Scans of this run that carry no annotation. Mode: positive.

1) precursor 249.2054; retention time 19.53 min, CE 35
172.9428 = 999
114.9165 = 237
231.0036 = 201
116.9517 = 114
174.8729 = 85
100.9439 = 57
204.1140 = 50
202.9933 = 40
232.1672 = 39
193.1574 = 32
205.0785 = 25
133.0413 = 20

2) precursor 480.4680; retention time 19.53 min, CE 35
182.0682 = 999
164.8996 = 213
146.9781 = 38
135.9645 = 23

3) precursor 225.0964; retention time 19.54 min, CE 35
206.9739 = 999
209.0201 = 625
183.9119 = 304
208.2520 = 168
197.0682 = 144
188.9876 = 140
104.9913 = 134
179.0914 = 106
147.0390 = 105
126.9644 = 98
164.9955 = 80
181.0411 = 73
182.9859 = 66
210.8904 = 55
137.0987 = 48
168.9954 = 34
123.0512 = 33
150.9973 = 32
160.8374 = 31
80.9760 = 30
163.1023 = 30
155.0677 = 27
108.9434 = 26
166.1804 = 24
132.9285 = 21

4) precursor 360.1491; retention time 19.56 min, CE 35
324.9593 = 999
342.7651 = 679
342.1588 = 129
288.7651 = 108
324.0678 = 99
307.0388 = 87
198.2055 = 69
341.3661 = 61
276.8951 = 45
276.2759 = 43
180.0554 = 38
258.9008 = 32
126.9370 = 32
288.1604 = 31
300.0616 = 31
144.9645 = 25
273.2047 = 21

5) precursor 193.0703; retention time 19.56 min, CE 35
146.8305 = 999
156.9429 = 386
174.8678 = 302
128.9523 = 64
163.0438 = 59
148.0999 = 36
149.0818 = 29
176.0632 = 28
164.0382 = 23

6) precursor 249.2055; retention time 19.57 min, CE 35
172.9929 = 999
114.9025 = 294
230.9726 = 195
117.0794 = 116
174.9640 = 59
100.9850 = 55
204.1544 = 54
203.1207 = 50
232.1341 = 38
191.0800 = 34
122.9492 = 31
193.1056 = 26
132.9212 = 21

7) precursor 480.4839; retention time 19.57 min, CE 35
181.9893 = 999
164.9135 = 180

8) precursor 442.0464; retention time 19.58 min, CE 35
425.1368 = 999
406.0367 = 882
381.3123 = 719
351.8044 = 624
413.3226 = 584
129.9644 = 486
398.0441 = 463
301.3551 = 442
182.1781 = 420
351.0999 = 398
309.2412 = 388
385.7721 = 377
337.6984 = 354
378.1546 = 334
380.1501 = 311
322.1262 = 309
313.0284 = 308
395.8169 = 307
355.4273 = 287
369.9979 = 264
424.3308 = 242

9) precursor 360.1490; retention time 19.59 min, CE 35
324.7939 = 999
343.0027 = 759
324.1216 = 246
342.3650 = 230
288.8969 = 186
306.6946 = 123
341.6620 = 122
180.0792 = 117
198.0058 = 116
276.8708 = 50
300.2035 = 45
126.8587 = 40
258.8132 = 38
273.2100 = 33
313.7246 = 30
287.2776 = 27
144.8459 = 27
130.0863 = 22
162.8298 = 22
350.7752 = 22

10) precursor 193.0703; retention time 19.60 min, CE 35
156.9433 = 999
174.8786 = 691
165.0479 = 262
129.0634 = 177
162.9773 = 159
176.0058 = 111
147.9372 = 86
160.9682 = 62
135.0503 = 53
116.8425 = 49
151.0214 = 40
138.9886 = 37
137.0210 = 36
86.8831 = 36
118.9387 = 33
94.9881 = 29
145.0955 = 25
149.1007 = 24
106.9868 = 20

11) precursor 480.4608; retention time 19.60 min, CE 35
182.0227 = 999
165.0116 = 237
135.9548 = 30
462.1172 = 29
146.9499 = 26
434.0499 = 23

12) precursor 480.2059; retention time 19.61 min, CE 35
182.0157 = 999
164.9205 = 171
146.9559 = 55
136.0488 = 43
350.7533 = 23
463.2618 = 22
444.3727 = 21

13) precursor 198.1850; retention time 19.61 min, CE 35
179.9956 = 999
96.9372 = 801
82.8907 = 707
121.0617 = 499
107.0908 = 420
80.9851 = 403
95.0258 = 378
93.0202 = 366
113.9514 = 364
68.9691 = 357
163.1405 = 318
111.0430 = 278
127.9856 = 245
99.9949 = 244
78.9373 = 207
125.0328 = 194
71.8833 = 166
66.9992 = 160
86.0576 = 156
181.0591 = 134
109.0644 = 127
70.9353 = 118
169.8933 = 106
156.1935 = 104
135.0133 = 96
156.8805 = 95
84.9784 = 83
123.0842 = 81
124.0798 = 77
142.0455 = 75
139.1074 = 67
138.1046 = 62
189.0653 = 53
106.0348 = 52
154.0605 = 42
152.1750 = 37

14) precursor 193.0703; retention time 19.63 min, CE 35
156.9213 = 999
174.8923 = 886
165.0425 = 289
128.9894 = 196
163.0567 = 175
176.0228 = 93
86.9564 = 69
138.9496 = 60
136.9678 = 50
95.0239 = 44
151.0769 = 35
148.1182 = 34
161.1111 = 32
143.0159 = 29
116.9965 = 28
149.0547 = 27
123.1268 = 27
118.9966 = 24
108.9502 = 22

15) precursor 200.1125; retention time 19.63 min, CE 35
182.0295 = 999
183.0866 = 680
158.9014 = 173
153.9747 = 119
163.9937 = 96
156.0678 = 92
151.9107 = 90
140.0309 = 70
170.1347 = 66
84.1138 = 48
97.0892 = 48
172.1271 = 47
191.0135 = 47
68.9064 = 47
114.0203 = 47
121.9752 = 44
125.9448 = 35
108.0716 = 33
82.9181 = 33
163.0815 = 31
93.9265 = 26
142.9328 = 24
141.8171 = 24
127.8254 = 23
98.0884 = 22

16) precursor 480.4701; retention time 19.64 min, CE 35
182.0761 = 999
165.0422 = 267
146.9553 = 52
136.1504 = 27

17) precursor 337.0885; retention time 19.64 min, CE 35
319.0421 = 999
175.1029 = 630
301.1545 = 551
277.2222 = 437
124.0840 = 332
290.9447 = 232
309.0940 = 195
289.7607 = 185
203.1772 = 169
293.0730 = 155
255.1780 = 113
312.9254 = 104
217.2218 = 101
273.0486 = 85
236.9656 = 80
317.8293 = 79
133.0640 = 74
293.9155 = 74
274.9902 = 74
278.1322 = 70
272.2505 = 62
173.1483 = 56
307.7113 = 56
296.0123 = 53
183.1345 = 53
207.1277 = 50
267.1403 = 47
190.1195 = 44
221.2250 = 42
234.9600 = 38
262.2182 = 38
230.8392 = 35
292.0906 = 35
279.1403 = 35
295.2734 = 32
209.1364 = 32

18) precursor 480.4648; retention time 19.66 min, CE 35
182.0026 = 999
165.0599 = 165
146.9108 = 57
350.9912 = 36
135.9901 = 27

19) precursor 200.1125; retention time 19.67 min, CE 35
182.0513 = 999
182.9830 = 333
154.0471 = 117
163.9729 = 113
152.0833 = 110
172.0884 = 95
121.9782 = 65
191.0424 = 54
83.9937 = 49
155.0478 = 45
100.0429 = 42
156.0347 = 40
102.0112 = 39
112.0870 = 38
140.1032 = 38
81.0296 = 37
82.9500 = 34
111.1469 = 33
107.8879 = 27
133.8248 = 21
71.9876 = 21
97.0045 = 21
167.9642 = 21
124.9429 = 21
161.0117 = 20

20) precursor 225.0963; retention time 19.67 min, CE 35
207.0125 = 999
209.1048 = 660
183.9513 = 261
104.8927 = 152
179.0243 = 143
183.2166 = 119
210.9015 = 110
164.9072 = 100
181.0684 = 96
147.0343 = 94
197.1701 = 73
155.0679 = 66
189.0730 = 65
169.1553 = 52
149.0203 = 44
118.9396 = 44
163.0846 = 42
126.9302 = 41
122.9638 = 38
153.0042 = 32
137.0595 = 26

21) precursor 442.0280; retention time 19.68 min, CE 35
397.2005 = 999
424.4326 = 844
350.6552 = 823
395.8568 = 734
409.3860 = 730
410.1769 = 726
315.1792 = 708
262.3280 = 530
425.1032 = 528
273.0239 = 497
359.2885 = 467
328.0930 = 409
182.0942 = 409
414.0679 = 409
265.9240 = 386
354.0268 = 349
308.0606 = 319
267.3194 = 290
287.2000 = 290
304.9992 = 233

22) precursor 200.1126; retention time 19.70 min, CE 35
181.9604 = 999
183.0342 = 740
158.9378 = 245
171.9602 = 229
154.0585 = 167
164.0690 = 148
122.0084 = 90
191.0303 = 90
157.9513 = 90
152.0205 = 81
108.0198 = 79
140.0082 = 77
84.1106 = 71
83.0314 = 71
170.0480 = 68
121.0004 = 63
136.0164 = 62
102.0271 = 60
156.1804 = 56
111.0503 = 53
137.9348 = 44
85.0453 = 41
95.0102 = 39
109.0290 = 34
134.0486 = 33
154.9227 = 32
145.9973 = 31
86.9419 = 27
129.9478 = 26
180.0558 = 25
125.0967 = 25
98.0253 = 22
184.0198 = 22
139.0534 = 22
112.0865 = 21
79.9040 = 21

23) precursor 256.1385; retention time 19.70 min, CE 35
124.0044 = 999
238.0548 = 278
239.0250 = 269
154.9829 = 86
210.1501 = 83
228.1624 = 46
162.0453 = 32
220.0225 = 30
82.9832 = 29
182.0508 = 26
215.0492 = 25
196.1795 = 24
214.0076 = 23
211.1584 = 23

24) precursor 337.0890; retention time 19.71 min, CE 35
319.0537 = 999
174.9682 = 262
301.1120 = 155
269.0095 = 136
247.0892 = 124
291.0992 = 121
217.1079 = 112
273.2919 = 108
203.0346 = 79
309.3625 = 69
295.8427 = 67
307.2184 = 62
146.1911 = 56
302.2107 = 56
232.9984 = 53
226.1058 = 52
252.1732 = 50
276.9389 = 41
172.9229 = 37
253.2858 = 32
322.0894 = 30
237.0233 = 30
320.2801 = 30
141.0994 = 28
287.0495 = 28
323.1384 = 28
262.9560 = 26
300.0523 = 26
248.3043 = 24
295.0320 = 21

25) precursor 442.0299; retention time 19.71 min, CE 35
261.0109 = 999
423.6846 = 715
293.9503 = 558
425.2381 = 458
361.2511 = 402
181.9908 = 354
368.2535 = 311
157.1837 = 271
282.9479 = 271
403.7116 = 270
165.1848 = 228
168.0019 = 217
273.1649 = 215
334.1017 = 201
262.0886 = 199
276.2918 = 199
241.0701 = 170
380.1393 = 170
424.3795 = 146
301.3264 = 142
315.2062 = 141
370.1982 = 127

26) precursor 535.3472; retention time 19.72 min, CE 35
519.2541 = 999
281.1813 = 429
267.1260 = 68
405.7070 = 39
265.0554 = 38

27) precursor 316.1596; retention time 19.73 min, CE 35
298.9500 = 999
298.2894 = 488
136.9680 = 220
274.8477 = 172
271.0706 = 153
307.2517 = 95
187.0763 = 64
251.7956 = 62
153.9640 = 41
273.1877 = 40
289.0658 = 36
235.0195 = 35
254.0595 = 31
207.8608 = 29
270.1061 = 29
242.2376 = 28
199.1782 = 27
265.9113 = 25
182.0175 = 25
203.0319 = 25
280.1274 = 24
100.9156 = 22

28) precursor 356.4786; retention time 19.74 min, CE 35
338.2404 = 999
339.1738 = 285
333.0236 = 132
311.1170 = 128
315.3753 = 118
193.8533 = 101
310.3820 = 99
286.1758 = 81
313.1711 = 75
183.1423 = 66
269.0238 = 62
266.1395 = 55
222.9093 = 43
328.3396 = 43
227.0733 = 42
287.0804 = 40
260.2663 = 38
292.7937 = 35
225.1302 = 35
312.0798 = 33
199.8951 = 33
316.0953 = 31
308.2675 = 31
264.0059 = 30
293.9471 = 30
321.1224 = 30
290.0485 = 29
253.1282 = 28
283.1709 = 26
270.1429 = 26
297.9990 = 23
336.1060 = 23

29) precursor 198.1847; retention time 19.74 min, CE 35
82.9173 = 999
180.0114 = 935
96.9229 = 905
120.9232 = 568
107.0165 = 498
92.9630 = 492
80.9662 = 478
68.9714 = 465
94.9503 = 464
100.0238 = 305
113.9371 = 251
71.8912 = 245
110.9382 = 244
86.0290 = 233
163.0660 = 232
128.0721 = 232
66.9497 = 156
125.0609 = 142
180.9440 = 128
70.8954 = 117
78.9596 = 113
109.0016 = 110
142.0966 = 105
139.0923 = 95
151.8704 = 94
124.0547 = 91
156.9747 = 89
85.0345 = 86
156.0215 = 83
154.0356 = 78
138.0831 = 78
96.0087 = 72
104.9881 = 71
109.9520 = 70
135.0992 = 69
169.9989 = 65

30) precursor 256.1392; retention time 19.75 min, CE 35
123.9317 = 999
238.0505 = 329
238.9390 = 306
210.1647 = 110
129.9910 = 94
228.0688 = 87
220.1952 = 71
131.1425 = 63
212.1635 = 61
114.0095 = 33
156.1079 = 27
96.9868 = 26
141.9490 = 22
150.1539 = 21
215.0426 = 21

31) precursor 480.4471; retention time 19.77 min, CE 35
182.0902 = 999
164.9467 = 160
147.0258 = 22

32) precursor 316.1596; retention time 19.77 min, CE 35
298.9059 = 999
297.9794 = 299
136.8778 = 277
275.0141 = 194
256.9747 = 80
153.9761 = 70
271.2121 = 55
272.0964 = 37
130.1318 = 35
219.9852 = 34
273.3124 = 31
270.2979 = 30
182.1644 = 29
253.7136 = 26
183.0686 = 25
287.3573 = 23
288.3127 = 21

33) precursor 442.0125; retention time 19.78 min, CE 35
355.2074 = 999
423.8232 = 914
395.9951 = 819
361.1769 = 699
425.3372 = 597
280.3090 = 481
325.3694 = 479
301.0545 = 421
344.3058 = 364
338.1974 = 361
182.1859 = 345
389.2317 = 326
400.8101 = 306
216.8528 = 287
231.8712 = 229
141.0023 = 210
269.2016 = 210
249.1428 = 190
360.0599 = 190
411.3012 = 190
130.9889 = 138

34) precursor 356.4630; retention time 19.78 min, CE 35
338.3540 = 999
339.2323 = 463
314.9893 = 377
194.0051 = 192
293.1873 = 179
311.0427 = 157
297.1798 = 150
182.1711 = 117
283.0820 = 96
321.2053 = 95
199.2102 = 93
268.0871 = 85
311.6671 = 82
260.7592 = 80
117.9770 = 73
221.1224 = 64
300.9783 = 62
295.9982 = 61
238.1552 = 52
286.2957 = 52
181.1590 = 50
228.9595 = 40
175.0811 = 38
130.1179 = 38
126.1082 = 35
143.9401 = 32
227.2002 = 32
213.0212 = 29
282.2178 = 29

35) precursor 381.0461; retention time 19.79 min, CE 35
362.9376 = 999
219.0990 = 779
201.0041 = 489
319.1546 = 469
337.0753 = 268
325.1960 = 134
130.0390 = 120
350.9712 = 111
302.9865 = 102
291.0979 = 100
252.1386 = 81
338.2498 = 73
321.1350 = 69
345.0001 = 69
247.0680 = 42
340.0643 = 42
353.1764 = 36
249.1133 = 36
364.2692 = 34
321.7523 = 31
205.0847 = 31
296.7944 = 28
335.2255 = 28
309.3810 = 22

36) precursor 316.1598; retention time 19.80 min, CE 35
298.9708 = 999
298.1655 = 424
136.8443 = 233
274.9167 = 156
271.1188 = 82
297.3137 = 78
269.9580 = 56
202.0820 = 41
287.7297 = 38
257.0557 = 28
286.1941 = 21
187.1532 = 21

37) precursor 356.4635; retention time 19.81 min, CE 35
338.1768 = 999
339.2454 = 873
315.1490 = 315
309.9710 = 280
319.8518 = 195
118.0257 = 186
310.9943 = 165
324.1177 = 122
332.8041 = 107
297.3099 = 90
182.1462 = 89
237.9394 = 87
204.1920 = 83
193.8990 = 79
296.0613 = 75
321.0833 = 72
312.0185 = 61
267.1113 = 54
130.0970 = 50
209.1477 = 50
278.2180 = 50
168.2048 = 43
246.2098 = 40
293.1931 = 39
307.8829 = 39
275.1188 = 36
149.0623 = 32
227.0614 = 28

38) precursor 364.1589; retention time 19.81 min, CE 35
182.1232 = 999
320.0370 = 947
304.0435 = 346
323.1160 = 264
318.1846 = 216
217.1218 = 206
305.0196 = 199
260.1225 = 199
282.3547 = 165
301.9656 = 159
310.2560 = 156
334.0861 = 151
346.6692 = 125
273.9028 = 113
319.0778 = 103
329.0404 = 98
164.8981 = 97
183.0302 = 94
322.3240 = 92
301.2283 = 70
321.2861 = 70
250.9438 = 66
345.1703 = 66
175.0903 = 63
328.1420 = 59
211.8437 = 55
144.9755 = 55
231.8693 = 47
184.9036 = 43
350.0249 = 39
292.0364 = 39
271.9209 = 23

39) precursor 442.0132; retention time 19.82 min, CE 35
423.7140 = 999
424.6586 = 854
338.0425 = 500
182.0645 = 476
312.6666 = 340
368.9397 = 323
128.0793 = 307
382.2917 = 296
332.9321 = 275
425.3083 = 255
165.8838 = 243
322.1205 = 226
233.0071 = 225
277.1743 = 210
164.9857 = 210
265.9744 = 195
382.9472 = 193
395.7357 = 180
280.3027 = 163
336.2925 = 145
400.7871 = 129

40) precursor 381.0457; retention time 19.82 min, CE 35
200.8860 = 999
319.1217 = 677
362.9633 = 646
219.0814 = 587
290.9325 = 422
251.0589 = 189
293.2092 = 187
344.9790 = 157
321.1745 = 137
123.9986 = 85
353.1183 = 79
264.8076 = 71
183.9803 = 64
234.9110 = 58
340.3364 = 58
351.1904 = 56
288.9699 = 55
274.8930 = 54
205.1936 = 50
144.8383 = 41
316.8482 = 41
221.1406 = 41
135.0411 = 35
365.0519 = 35
309.3046 = 33
361.1822 = 32
339.1458 = 26

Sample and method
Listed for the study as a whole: Petroselinum crispum, blank sample
Mass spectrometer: LTQ-FT (Thermo Fisher Scientific)
Run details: treatment: greenhouse grown, 34S labeled; tissue: shoot; cultivar: Paramount
Data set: LC-MS analysis of parsley
